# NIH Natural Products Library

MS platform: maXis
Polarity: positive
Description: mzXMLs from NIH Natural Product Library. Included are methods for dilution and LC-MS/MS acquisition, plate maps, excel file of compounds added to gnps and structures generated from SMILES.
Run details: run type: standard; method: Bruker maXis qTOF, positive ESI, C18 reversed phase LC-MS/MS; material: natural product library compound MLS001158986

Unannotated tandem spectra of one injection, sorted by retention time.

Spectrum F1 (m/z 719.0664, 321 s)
strong (>30%): 226.9436 255.0478 437.1909 438.1966 439.2101
medium (5-30%): 132.9789 265.0416 307.1327 345.8430 383.8341 440.1874 476.8585 544.3065 591.9723

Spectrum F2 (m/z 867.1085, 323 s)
strong (>30%): 453.1660
medium (5-30%): 133.9792 135.0017 185.0933 217.9470 292.9135 437.1873 437.1945 438.1914 454.1655 479.1301 535.7183 539.3267 660.2385

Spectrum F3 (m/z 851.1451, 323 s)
strong (>30%): 437.1924
medium (5-30%): 107.9612 128.9476 185.1041 303.1313 309.9471 332.8213 438.2031 439.2211 440.2018 617.1143 699.0609 807.9927 808.0734

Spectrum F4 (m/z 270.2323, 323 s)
strong (>30%): 128.9883 135.0826 138.0176 155.0435 156.1706 158.1895 159.1938 183.0681 211.0940 212.1479 213.1288 224.0895 225.0349 225.1603

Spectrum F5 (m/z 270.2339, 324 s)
strong (>30%): 158.1907
medium (5-30%): 122.1026 124.1032 126.9709 129.8827 143.0737 145.8293 159.1920 161.1340 174.9758 174.9943 182.0784 183.9361 197.0983

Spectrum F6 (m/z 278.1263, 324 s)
strong (>30%): 120.0476 147.0915 168.9808 170.9554 237.1572
medium (5-30%): 153.9549 193.9813 236.9396

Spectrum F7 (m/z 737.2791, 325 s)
strong (>30%): 135.0062 217.9763 245.1152 292.9338 306.8712 334.8539 354.8618 422.2573 461.1186 491.1719 501.8151 564.0164 627.3560 705.6750

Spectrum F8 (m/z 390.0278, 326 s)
strong (>30%): 168.0843 231.0427 232.0506 234.0310 244.0471 258.0671 259.0573 260.0648 276.0768 302.1297 305.1126 312.1639
medium (5-30%): 212.1131 230.0545

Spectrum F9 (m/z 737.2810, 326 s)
strong (>30%): 121.0624 135.1335 386.1147 413.1176 425.8557 457.8933 507.7669 544.2139 547.0218 562.7505 564.7731 579.1187 646.8115 705.5218

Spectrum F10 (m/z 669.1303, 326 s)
strong (>30%): 544.2328 584.2817 585.2947
medium (5-30%): 177.1016 281.0995 284.8962 287.1986 292.2005 302.0926 428.1630 446.1597 453.3985 543.2120 585.2630

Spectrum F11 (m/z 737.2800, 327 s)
strong (>30%): 121.0625 287.0739 288.9181 302.8958 335.9731 393.9090 470.2065 487.1445 536.7646 541.1494 562.5902 630.2059 721.0536 733.4896

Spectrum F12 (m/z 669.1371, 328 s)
strong (>30%): 121.0603 174.9970 248.9221 316.0810 331.8889 335.1237 381.0359 417.1486 499.2595 526.7733 543.2162 545.2360 584.2797 585.2870

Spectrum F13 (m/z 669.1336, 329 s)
strong (>30%): 137.0095 156.1484 300.2796 303.9395 368.9616 407.2853 438.1815 444.9964 543.2132 543.2481 544.2261 584.2838 585.2883 613.2496

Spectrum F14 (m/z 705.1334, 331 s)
strong (>30%): 437.1896
medium (5-30%): 200.0969 220.9368 222.9115 231.0975 290.8974 332.0887 434.9774 437.2675 438.1906 438.2419 440.1982 474.8101 586.2490

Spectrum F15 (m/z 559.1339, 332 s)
strong (>30%): 291.1443
medium (5-30%): 96.9340 111.9009 204.9827 221.0018 232.9193 243.0322 249.1609 292.1502 305.0751 316.8849 326.8539 349.0376 407.8116

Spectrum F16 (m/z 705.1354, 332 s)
strong (>30%): 437.1921
medium (5-30%): 128.9523 247.9686 303.1121 339.9908 346.0989 367.9339 372.2451 435.0643 438.2015 439.1922 439.2225 565.1378 695.6766

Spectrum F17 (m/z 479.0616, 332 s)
strong (>30%): 156.0452 157.0499 296.1148 297.1179 314.1277 315.1372
medium (5-30%): 115.8768 173.0411 186.0260 249.8306 258.8445 272.9839 299.1253 416.1778

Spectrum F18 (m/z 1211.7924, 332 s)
strong (>30%): 291.1432
medium (5-30%): 158.9663 279.1477 292.1435 293.2067 432.9207 437.1915 483.2956 560.9442 643.3646 751.2928 846.8300 857.4328 956.8302

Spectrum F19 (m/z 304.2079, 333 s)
strong (>30%): 212.2337 273.0331
medium (5-30%): 104.0678 129.0246 134.9717 154.0810 213.0331 213.2452 265.1164
weak (<5%): 265.0905

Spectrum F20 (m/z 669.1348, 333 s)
strong (>30%): 543.2162 584.2870 585.2845
medium (5-30%): 215.8894 287.0774 292.1969 293.1044 308.1454 328.1829 400.1750 425.3469 489.4360 544.2196 586.3038

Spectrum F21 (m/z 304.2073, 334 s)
strong (>30%): 150.8397 212.2369 213.2394 260.1943
medium (5-30%): 153.0206 165.9675 260.0050 302.2797

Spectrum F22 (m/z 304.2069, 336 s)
strong (>30%): 212.2388
medium (5-30%): 133.0617 139.0039 157.0325 159.0191 290.8838

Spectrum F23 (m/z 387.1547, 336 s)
strong (>30%): 101.9510 148.1121 234.8918 256.0822 257.1407 269.8820 333.7736 354.9598 360.0778 364.9015 385.2983
medium (5-30%): 234.9162

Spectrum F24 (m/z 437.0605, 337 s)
strong (>30%): 121.1020 133.0732 201.0891 203.1008 207.0310 215.0715 219.0977 245.1093 262.8950 303.1179 347.8675 357.2208 370.1900 398.9341

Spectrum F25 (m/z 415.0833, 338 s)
strong (>30%): 119.0839 133.0653
medium (5-30%): 134.0715 142.1803 151.0745 178.1629 196.9562 267.0645 283.2610 285.9154 289.0740 311.1435 345.1740 413.2760

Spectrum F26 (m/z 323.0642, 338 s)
strong (>30%): 123.1606 149.0314 170.0200 197.1209 213.0273 219.0386 246.1042 275.0693 280.2528 283.0753

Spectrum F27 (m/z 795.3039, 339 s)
strong (>30%): 132.0795 261.0779 323.1428 324.1429 336.1338 376.1490 379.2162 411.1624 456.0259 471.2018 484.0790 580.7344 657.3118 668.2614

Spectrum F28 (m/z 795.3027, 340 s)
strong (>30%): 133.1076 163.0600 318.9321 373.2288 391.1450 455.1678 499.0685 562.1562 604.3414 629.6218 649.0867 683.9467 709.2437 792.9321

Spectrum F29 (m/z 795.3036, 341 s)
strong (>30%): 158.9588 243.9360 323.1548 343.1324 362.8589 404.2785 428.1305 474.0947 482.8233 543.2399 551.8790 578.2097 733.8568 758.0070

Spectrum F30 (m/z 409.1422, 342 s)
strong (>30%): 97.9911 158.1018 215.1766 217.0960 218.0472 238.8770 254.9655 277.0270 288.1205 289.8731 308.1245 337.2295 345.2553
medium (5-30%): 116.9613

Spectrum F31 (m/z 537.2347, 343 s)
strong (>30%): 129.0675 132.0740 182.0195 207.0366 261.0040 313.1194 324.1787 328.2875 351.2087 360.3080 376.8480 405.2266 535.3502
medium (5-30%): 367.1060

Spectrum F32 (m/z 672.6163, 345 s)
strong (>30%): 121.0635 133.0869 159.0942 214.0917 240.1119 250.1131 270.1042 273.1054 284.1041 312.1301 356.1192 360.1341 376.1759 523.1935

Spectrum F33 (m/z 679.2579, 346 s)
strong (>30%): 107.9695 158.8659 200.9507 254.8859 301.1353 303.2007 310.2311 343.1351 357.2130 395.0673 426.8300 438.8000 477.7720 495.1457

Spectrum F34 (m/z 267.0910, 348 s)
strong (>30%): 98.9836
medium (5-30%): 98.1034 98.9528 133.0662 156.9850 157.0947 181.1156 210.1235 255.0829 265.1778
weak (<5%): 220.1297

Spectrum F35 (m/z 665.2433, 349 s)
strong (>30%): 123.0811 156.9999 163.0497 176.1071 263.8636 269.1041 289.1718 331.1930 354.1617 399.1721 513.3433 516.1203 594.4691 657.4033

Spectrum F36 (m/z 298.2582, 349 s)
strong (>30%): 105.0711 149.9073 158.1910 183.0734 185.9201 186.2185 187.2358 209.0632 210.8598 213.1172 226.0691 274.9404 292.8896
medium (5-30%): 239.1537

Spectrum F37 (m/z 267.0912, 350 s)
strong (>30%): 98.9847
medium (5-30%): 96.8732 98.8915 105.0691 108.9249 138.9685 151.8655 159.1218 173.1300 209.1006 223.1163
weak (<5%): 209.0690

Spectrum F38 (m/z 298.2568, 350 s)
strong (>30%): 121.0296 149.0896 158.1892 171.0752 172.9755 186.2133 186.9500 187.2195 222.9082 227.9493 250.1797 251.0903 269.0943 270.1009

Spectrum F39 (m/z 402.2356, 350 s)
strong (>30%): 271.7421 283.2642 284.2668
medium (5-30%): 118.0809 133.8801 135.9700 212.0725 214.9108 229.2734 242.0928 287.1076 296.2954 301.1698 353.0497

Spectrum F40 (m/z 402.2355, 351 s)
strong (>30%): 283.2618
medium (5-30%): 128.9499 186.9582 188.9637 215.0479 227.1657 236.1897 284.2657 285.2726 287.2054 290.1745 301.1663 358.2480 369.9980

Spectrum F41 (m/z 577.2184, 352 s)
strong (>30%): 135.0086 153.9402 158.0141 193.1092 233.7308 279.1808 302.8749 310.1714 371.8418 419.1753 476.1375 496.1868 575.3221 575.3699

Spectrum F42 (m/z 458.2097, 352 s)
strong (>30%): 135.9375 172.1296 174.0776 201.0183 205.2248 230.1353 231.1395 248.9629 286.2026 287.2169 301.0489 315.1828 342.2613 343.2563

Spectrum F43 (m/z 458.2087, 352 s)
strong (>30%): 230.1341 342.2598
medium (5-30%): 101.0606 102.0534 157.0698 158.1166 172.1309 174.0743 231.1403 250.1230 286.1984 287.2106 391.1290 401.2066

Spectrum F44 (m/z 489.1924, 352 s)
strong (>30%): 101.8926 121.0649 132.0881 135.1196 259.1069 265.0514 274.8414 278.0977 291.0227 316.1446 318.1734 319.6719 366.1454 377.1667

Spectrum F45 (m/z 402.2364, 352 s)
strong (>30%): 107.0449 283.2623
medium (5-30%): 152.9220 178.9791 213.0829 221.9969 226.0811 277.1857 283.9973 284.2674 285.2625 286.2820 342.1702 397.3093

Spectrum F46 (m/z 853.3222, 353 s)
strong (>30%): 145.9255 173.0253 226.9497 270.9781 337.1049 343.1465 437.8123 445.7604 579.0900 676.3830 716.0279 720.0971 751.3351 818.0899

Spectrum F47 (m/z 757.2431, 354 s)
strong (>30%): 107.9652 269.1218 275.0855 299.9826 306.8956 473.8427 483.8946 537.7930 541.7465 551.2938 588.8289 606.4905 750.2612 750.4465

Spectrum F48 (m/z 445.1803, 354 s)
strong (>30%): 112.1177 122.1048 165.0123 200.8913 211.0332 238.9505 253.1411 258.0155 288.0052 309.0261 383.1715 385.1063 386.3219 419.1873

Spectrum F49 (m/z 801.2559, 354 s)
strong (>30%): 128.9521 132.9949 175.0364 230.1993 284.8592 331.1313 369.1676 460.2129 537.3770 543.8702 571.0811 615.9131 647.7835 799.5356

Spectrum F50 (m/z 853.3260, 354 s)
strong (>30%): 232.9160 256.9042 298.9528 358.1687 362.9190 371.1588 391.9243 398.2260 408.1729 471.9903 507.8474 565.8944 623.3344 853.3165

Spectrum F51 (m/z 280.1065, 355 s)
strong (>30%): 107.0826 149.9583 150.0907 151.0962 152.1089 154.0907 165.1017 194.0758 195.0899 224.1263
medium (5-30%): 108.0996 110.0911 129.0583 234.1202

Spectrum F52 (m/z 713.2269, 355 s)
strong (>30%): 111.0370 158.0239 183.1325 184.1115 273.1313 350.9545 372.1600 407.1681 427.1871 463.2662 468.4812 468.8949 692.5503 711.0829

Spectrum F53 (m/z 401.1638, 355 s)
strong (>30%): 144.1899 207.1164 282.0043 283.2655 284.2760 291.0292 318.1966 350.2651
medium (5-30%): 159.8191 187.1240 267.9656 283.8287 288.9956 383.1635

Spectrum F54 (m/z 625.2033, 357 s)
strong (>30%): 102.0654 127.0315 141.9973 171.0595 186.0850 215.0945 261.1002 273.1414 287.1345 304.1508 347.1731 400.6844 513.2709 581.9623

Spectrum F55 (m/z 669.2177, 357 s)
strong (>30%): 98.9805 99.0380 110.0682 137.0023 146.0890 200.1022 245.1183 248.9408 262.9236 287.1581 382.1982 447.2365 541.0750 557.3241

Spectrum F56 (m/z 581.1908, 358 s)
strong (>30%): 142.0592 171.0638 173.0411 180.8292 215.0860 216.1000 243.1194 290.1374 303.1385 419.2163 434.0686 470.2413 544.7856 579.3156

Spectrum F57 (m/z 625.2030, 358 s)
strong (>30%): 127.0339 142.0592 183.0924 199.0874 207.9684 226.8870 226.9469 267.1490 271.1520 274.1491 288.9656 303.2355 397.9922 565.7625

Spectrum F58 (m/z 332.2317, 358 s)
strong (>30%): 149.0606 167.9580 171.0076 192.9047 240.2651 241.2761 317.7819
medium (5-30%): 241.0721 243.0415

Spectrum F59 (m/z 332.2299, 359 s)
strong (>30%): 240.2713 240.2970 291.1076 311.9019
medium (5-30%): 203.9609 233.1653 315.1829
weak (<5%): 151.9244 209.0848

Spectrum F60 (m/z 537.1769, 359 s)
strong (>30%): 95.0484 106.9976 111.0393 155.0658 199.0957 227.1117 255.2355 264.1418 342.8812 357.1414 390.4209 413.9191 505.8270 530.3972

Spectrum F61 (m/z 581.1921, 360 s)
strong (>30%): 134.0230 192.0072 198.9019 315.2112 354.9333 371.1743 374.9416 375.2037 389.1792 403.9101 473.0635 509.2661 578.4007 579.1189

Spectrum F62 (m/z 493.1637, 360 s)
strong (>30%): 132.0808 164.1392 171.0601 185.1366 190.1337 199.0985 218.1351 247.0698 248.1220 259.1169 335.1601 357.1371 368.0979 444.1107

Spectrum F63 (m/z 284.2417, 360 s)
strong (>30%): 123.1164 128.9454 140.9913 163.0141 177.0990

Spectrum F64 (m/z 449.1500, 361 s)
strong (>30%): 111.0371 130.0619 139.0717 209.8898 216.1057 223.0805 236.9948 245.9759 279.0809 338.1727 351.1259 369.1336 405.1828 423.1697

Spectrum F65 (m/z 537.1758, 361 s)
strong (>30%): 185.0797 186.1263 236.1560 237.1020 240.2351 288.1404 317.0192 332.1752 371.1435 371.1742 401.1865 475.1868 534.3600 535.3773

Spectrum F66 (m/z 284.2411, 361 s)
strong (>30%): 171.0959

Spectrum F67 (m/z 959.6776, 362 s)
strong (>30%): 128.9613 159.0139 325.1505 357.1515 371.1632 371.2166 372.1682 375.0920 387.1559 397.1389 422.4743 458.3664 552.1873 705.3108

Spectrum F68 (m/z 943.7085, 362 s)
strong (>30%): 112.8502 139.8263 272.0277 357.1495 371.1606 371.2320 459.7907 491.9092 501.1113 509.1225 587.0970 595.2606 719.1471 779.2718

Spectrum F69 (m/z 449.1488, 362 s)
strong (>30%): 107.0470 144.0970 160.9952 270.9815 317.2108 345.1109 351.1362 369.1426 401.1629 405.1511 419.1714 419.1999 438.1666 447.2957

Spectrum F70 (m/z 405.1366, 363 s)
strong (>30%): 105.0691 151.1111 171.0674 203.0524 218.9708 233.1532 264.9868 283.2560 283.2828 284.2719 291.0190 293.1317 355.3797 387.1638

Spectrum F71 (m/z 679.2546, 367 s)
strong (>30%): 108.8979 262.1399 332.1969 335.2182 365.1329 371.1639 378.9097 455.0654 463.2022 466.8374 535.1838 599.1169 622.4354 677.4449

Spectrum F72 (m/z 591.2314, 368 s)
strong (>30%): 107.9716 136.0652 142.1564 168.0715 217.9795 374.7375 421.5177 447.2789 484.7798 546.8034 560.2937 574.1583 587.6614 588.3467

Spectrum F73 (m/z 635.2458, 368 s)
strong (>30%): 112.8545 176.0676 226.9530 241.9195 337.0978 350.2358 353.7757 365.1137 379.2084 382.3075 385.6771 442.9414 453.1573 477.1937

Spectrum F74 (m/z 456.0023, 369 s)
strong (>30%): 166.8764 243.1780 281.0997 321.9821 371.1648 372.1630 373.1634 401.1669
medium (5-30%): 381.1720 404.3343 405.1591 410.1621 433.1692
weak (<5%): 314.0286

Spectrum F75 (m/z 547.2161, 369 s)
strong (>30%): 101.8605 130.0666 226.9139 259.9536 285.1619 327.1129 333.1411 334.1371 371.1603 372.1644 379.1503 383.9437 441.0585 544.3536

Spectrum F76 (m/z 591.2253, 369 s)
strong (>30%): 128.9477 261.1004 342.2882 371.1603 372.1567 392.1848 463.2883
medium (5-30%): 289.1483 359.2095 365.1332 390.1262 413.0896 434.8194 469.1284

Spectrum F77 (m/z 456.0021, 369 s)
strong (>30%): 213.0360 371.1589 372.1607
medium (5-30%): 156.0936 284.2183 341.6699 373.1623 373.1903 374.1790 421.6648 454.3232
weak (<5%): 207.7646

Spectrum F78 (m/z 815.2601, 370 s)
strong (>30%): 158.9688 205.0425 208.1147 217.0461 243.1341 310.9151 321.9679 366.1532 371.1578 372.1696 407.0282 439.1837 537.3849 710.5428

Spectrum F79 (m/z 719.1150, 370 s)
strong (>30%): 371.1589
medium (5-30%): 175.0260 218.9355 297.1938 299.3042 330.8890 359.2245 372.1675 394.3363 396.2312 498.2196 505.7242 649.1273 661.2927

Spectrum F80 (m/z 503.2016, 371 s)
strong (>30%): 117.0926 137.0607 147.1182 183.1948 198.0273 233.0682 253.8354 254.9083 383.1447 401.1511 419.1797 435.1474 477.2330 500.8130

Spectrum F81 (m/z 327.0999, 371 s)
strong (>30%): 118.0745 185.0230 186.2205 187.2197 208.9742 258.7293 282.1318 283.2227 311.1538
medium (5-30%): 105.0712 192.2419

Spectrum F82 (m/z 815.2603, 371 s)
strong (>30%): 107.9633 243.1222 261.0168 272.1690 336.6997 389.1245 398.1670 423.2071 439.1505 457.1317 465.1667 467.8491 622.4213 646.3415

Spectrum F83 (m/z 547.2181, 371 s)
strong (>30%): 115.9604 128.9568 174.0401 209.0490 243.0632 265.1780 283.2595 291.2403 322.8578 328.9117 371.1554 371.2398 372.1569 481.1017

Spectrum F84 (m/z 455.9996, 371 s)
strong (>30%): 133.0846 141.0717 157.0998 210.2160 270.9915 304.0401 316.2511 371.1608 372.1614 389.1716 426.1889
medium (5-30%): 254.9655 267.0449 419.1756

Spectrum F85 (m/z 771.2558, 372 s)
strong (>30%): 157.2046 171.0597 226.9469 229.1108 328.1722 357.1416 371.1613 399.1511 437.2507 438.7756 473.1331 555.3066 637.0297 685.3615

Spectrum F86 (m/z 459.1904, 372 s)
strong (>30%): 95.0931 103.0511 137.0537 160.0849 174.9971 241.0598 275.2080 284.9838 331.1896 333.8790 371.1602 397.1192 414.1664 418.9230

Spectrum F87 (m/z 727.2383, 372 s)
strong (>30%): 111.0142 243.1160 246.1011 278.1245 357.2281 359.2133 375.2116 391.1962 399.2014 402.8071 492.9914 583.2606 603.7741 711.1850

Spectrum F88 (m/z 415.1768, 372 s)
strong (>30%): 159.9767 173.1306 212.9373 256.1554 283.2796 311.0029 321.2077 369.2178 371.1642 374.2484 392.7724

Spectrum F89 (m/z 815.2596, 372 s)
strong (>30%): 196.9896 299.9761 303.8944 314.0605 317.9203 335.1348 357.1454 371.1516 404.9670 441.9493 538.3292 584.1495 688.3364 809.9817

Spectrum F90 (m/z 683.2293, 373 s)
strong (>30%): 113.0808 155.0039 157.0874 185.0880 262.1016 302.9618 315.1619 371.0365 371.1621 396.2158 413.2677 542.2058 597.3329 679.4415

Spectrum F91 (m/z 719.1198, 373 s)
strong (>30%): 96.9242 175.0392 226.9529 282.8911 337.8547 371.1540 371.1677 372.1645 373.1750 529.2843 574.3921 591.0969 671.2385 705.1789
